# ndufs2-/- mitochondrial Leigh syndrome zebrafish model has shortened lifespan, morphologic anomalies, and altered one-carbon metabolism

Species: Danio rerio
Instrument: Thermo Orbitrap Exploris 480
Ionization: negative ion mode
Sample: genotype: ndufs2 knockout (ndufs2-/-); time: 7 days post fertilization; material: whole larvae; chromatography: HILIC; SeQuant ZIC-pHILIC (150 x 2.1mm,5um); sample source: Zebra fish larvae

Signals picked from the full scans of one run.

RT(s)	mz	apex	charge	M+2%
322	430.105	2.0e5	-	-
324	538.168	2.8e5	-	-
324	131.072	2.4e5	-	-
324	210.014	1.9e5	-	-
325	258.146	1.9e5	-	-
325	279.010	1.6e5	-	-
325	116.973	1.5e5	-	-
325	481.146	1.5e5	-	-
327	133.051	2.0e6	1	-
327	89.025	1.5e6	-	-
327	222.078	9.6e5	1	-
327	190.037	6.3e5	-	-
327	99.009	6.2e5	-	-
327	148.063	5.6e5	-	-
327	501.666	3.3e5	2	-
327	164.070	3.1e5	-	-
327	306.084	2.5e5	-	-
327	222.031	2.3e5	-	-
327	315.072	1.9e5	-	-
327	151.062	1.5e5	-	-
328	201.026	1.5e6	-	-
328	246.075	1.3e6	1	-
328	161.046	1.1e6	-	-
328	160.062	6.0e5	-	-
328	262.049	3.7e5	-	-
328	351.133	3.5e5	-	-
328	204.065	1.6e5	-	-
328	162.042	1.5e5	-	-
328	322.062	1.4e5	-	-
328	353.163	1.4e5	-	-
330	147.046	1.5e6	1	-
330	249.050	7.0e5	-	-
330	293.079	6.2e5	-	-
330	165.069	2.2e5	-	-
330	170.083	1.9e5	-	-
331	129.020	1.8e6	-	-
331	117.056	1.2e6	-	-
331	210.089	8.1e5	-	-
331	317.149	5.0e5	-	-
331	263.016	3.2e5	-	-
331	823.048	2.1e5	-	-
331	281.151	2.1e5	-	-
331	333.123	1.7e5	-	-
331	349.077	1.7e5	-	-
331	87.045	1.6e5	-	-
332	218.104	1.0e6	-	-
332	352.052	4.2e5	-	-
332	192.067	1.7e5	-	-
332	273.077	1.5e5	-	-
334	176.093	2.2e6	1	-
334	162.940	5.7e5	-	-
334	188.057	5.1e5	-	-
334	122.025	3.8e5	-	-
334	145.051	3.5e5	-	-
334	268.071	1.9e5	-	-
334	341.176	1.7e5	-	-
335	236.005	2.0e6	1	-
335	128.036	1.7e6	-	-
335	112.052	1.6e6	-	-
335	144.031	5.0e5	-	-
335	641.092	4.5e5	1	-
335	273.085	3.5e5	-	-
335	187.109	3.1e5	-	-
335	330.070	2.5e5	-	-
335	823.382	2.0e5	-	-
335	275.074	1.8e5	-	-
335	231.039	1.8e5	-	-
335	159.078	1.5e5	-	-
337	247.167	1.9e6	1	-
337	822.714	3.0e5	-	-
337	219.088	1.7e5	-	-
338	158.083	1.6e6	1	-
338	142.999	1.5e6	-	-
338	299.139	1.2e6	1	-
338	215.065	6.9e5	-	-
338	253.032	6.2e5	-	-
338	343.173	5.8e5	-	-
338	357.102	4.7e5	1	-
338	195.076	3.4e5	-	-
338	255.084	3.2e5	-	-
338	359.151	2.6e5	-	-
338	295.067	2.5e5	-	-
338	229.145	2.1e5	-	-
338	169.062	2.1e5	-	-
338	100.004	1.9e5	-	-
338	244.131	1.6e5	-	-
338	270.216	1.6e5	-	-
338	261.183	1.5e5	-	-
340	256.237	1.7e6	-	-
340	228.065	1.4e6	-	-
340	166.018	1.3e6	-	-
340	187.025	1.2e6	1	-
340	322.078	6.3e5	-	-
340	226.076	5.1e5	-	-
340	402.116	3.4e5	-	-
340	429.200	3.2e5	-	-
340	170.080	3.0e5	-	-
340	256.078	2.9e5	-	-
340	168.078	2.9e5	-	-
340	166.099	2.9e5	-	-
340	445.201	2.7e5	-	-
340	889.667	2.3e5	1	-
340	112.988	2.3e5	-	-
340	266.090	2.2e5	-	-
340	384.105	2.2e5	-	-
340	371.180	1.9e5	-	-
340	274.097	1.5e5	-	-
340	198.075	1.5e5	-	-
340	414.247	1.4e5	-	-
341	437.215	1.3e6	1	-
341	254.081	6.2e5	-	-
341	303.082	5.6e5	-	-
341	313.062	5.4e5	-	-
341	220.108	5.3e5	-	-
341	244.100	4.4e5	-	-
341	146.083	3.7e5	-	-
341	410.131	3.4e5	1	-
341	161.082	2.9e5	-	-
341	256.020	1.4e5	-	-
342	173.009	1.4e6	1	-
342	392.120	5.7e5	-	-
342	218.107	4.7e5	-	-
342	233.094	3.1e5	-	-
342	300.107	3.1e5	-	-
342	180.042	2.0e5	-	-
342	276.063	1.7e5	-	-
344	257.240	2.1e5	-	-
344	175.062	1.4e5	-	-
344	229.068	1.4e5	-	-
345	88.041	8.7e5	-	-
345	212.988	4.7e5	-	-
345	205.036	4.6e5	-	-
345	429.137	1.8e5	-	-
345	228.962	1.4e5	-	-
347	146.966	1.1e6	-	-
347	173.093	3.8e5	-	-
347	182.054	2.9e5	-	-
347	281.087	2.0e5	-	-
348	196.029	1.0e6	1	-
348	111.009	5.5e5	-	-
348	191.020	3.0e5	-	-
348	180.088	2.0e5	-	-
348	294.094	1.9e5	-	-
348	231.099	1.4e5	-	-
350	210.045	1.6e6	-	-
350	283.165	1.5e6	-	-
350	99.009	1.0e6	-	-
350	221.067	9.8e5	1	-
350	272.100	8.9e5	1	-
350	237.056	7.2e5	-	-
350	173.046	7.0e5	-	-
350	151.026	6.3e5	-	-
350	263.024	5.8e5	-	-
350	288.077	4.7e5	-	-
350	235.046	2.6e5	-	-
350	167.035	2.5e5	-	-
350	1169.613	1.7e5	-	-
350	354.103	1.5e5	-	-
351	89.025	2.1e6	-	-
351	144.067	3.4e5	-	-
351	163.040	2.6e5	-	-
351	228.010	2.2e5	-	-
351	96.970	1.5e5	-	-
352	128.036	2.2e6	-	-
352	201.026	2.1e6	-	-
352	208.986	1.3e6	-	-
352	226.013	8.4e5	-	-
352	203.104	7.5e5	-	-
352	210.983	4.6e5	-	-
352	233.031	4.6e5	-	-
352	146.046	4.2e5	-	-
352	373.078	2.6e5	-	-
352	94.981	1.6e5	-	-
352	187.073	1.4e5	-	-
354	178.018	1.4e6	1	-
354	184.011	9.8e5	-	-
354	142.051	4.7e5	-	-
354	303.119	4.2e5	-	-
354	130.092	2.0e5	-	-
354	233.026	1.8e5	-	-
354	331.053	1.7e5	-	-
354	245.067	1.4e5	-	-
355	314.049	2.2e5	-	-
355	283.079	1.9e5	-	-
355	186.008	1.6e5	-	-
355	244.131	1.5e5	-	-
355	156.067	1.5e5	-	-
357	323.074	1.6e6	1	-
357	232.046	1.0e6	-	-
357	147.067	5.4e5	-	-
357	174.078	4.6e5	-	-
357	256.060	4.0e5	-	-
357	279.010	2.8e5	-	-
357	353.085	2.8e5	-	-
357	209.998	2.7e5	-	-
357	302.026	2.3e5	-	-
357	405.077	2.2e5	-	-
357	248.020	1.9e5	-	-
357	324.058	1.6e5	-	-
358	133.016	1.9e6	1	-
